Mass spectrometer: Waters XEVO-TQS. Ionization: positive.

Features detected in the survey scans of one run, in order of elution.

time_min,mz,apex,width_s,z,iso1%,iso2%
9.64,460.940,2.0e6,74,-,-,-
9.64,409.198,1.9e6,38,-,-,-
9.64,138.802,1.9e6,18,-,-,-
9.64,327.959,1.7e6,48,-,-,-
9.68,348.001,2.1e6,102,-,-,-
9.68,374.283,2.1e6,64,-,-,-
9.68,388.905,2.0e6,20,-,-,-
9.68,374.598,1.8e6,34,-,-,-
9.68,82.825,1.5e6,20,-,-,-
9.71,306.467,3.1e6,136,-,-,-
9.71,457.789,2.5e6,96,-,-,-
9.71,348.442,2.3e6,136,-,-,-
9.71,327.644,2.2e6,100,-,-,-
9.71,363.127,2.1e6,52,-,-,-
9.71,335.270,2.0e6,92,-,-,-
9.74,114.722,2.6e6,211,-,-,-
9.74,241.042,2.1e6,32,-,-,-
9.74,460.877,2.0e6,14,-,-,-
9.74,96.883,1.9e6,40,-,-,-
9.74,317.244,1.5e6,12,-,-,-
9.74,327.770,1.5e6,22,-,-,-
9.78,347.875,2.3e6,90,-,-,-
9.78,402.266,2.1e6,88,-,-,-
9.78,389.472,1.8e6,42,-,-,-
9.81,335.207,2.4e6,62,-,-,-
9.81,348.127,2.2e6,108,-,-,-
9.81,228.373,1.7e6,32,-,-,-
9.81,268.775,1.5e6,38,-,-,-
9.84,97.009,1.9e6,116,-,-,-
9.84,240.790,1.7e6,34,-,-,-
9.88,96.756,1.8e6,46,-,-,-
9.88,90.705,1.8e6,112,-,-,-
9.88,83.014,1.6e6,20,-,-,-
9.91,460.310,3.2e6,104,-,-,-
9.91,114.596,2.4e6,154,-,-,-
9.91,327.707,2.2e6,92,-,-,-
9.91,125.376,2.1e6,32,-,-,-
9.91,389.346,1.9e6,18,-,-,-
9.91,374.346,1.5e6,12,-,-,-
9.91,279.049,1.5e6,34,-,-,-
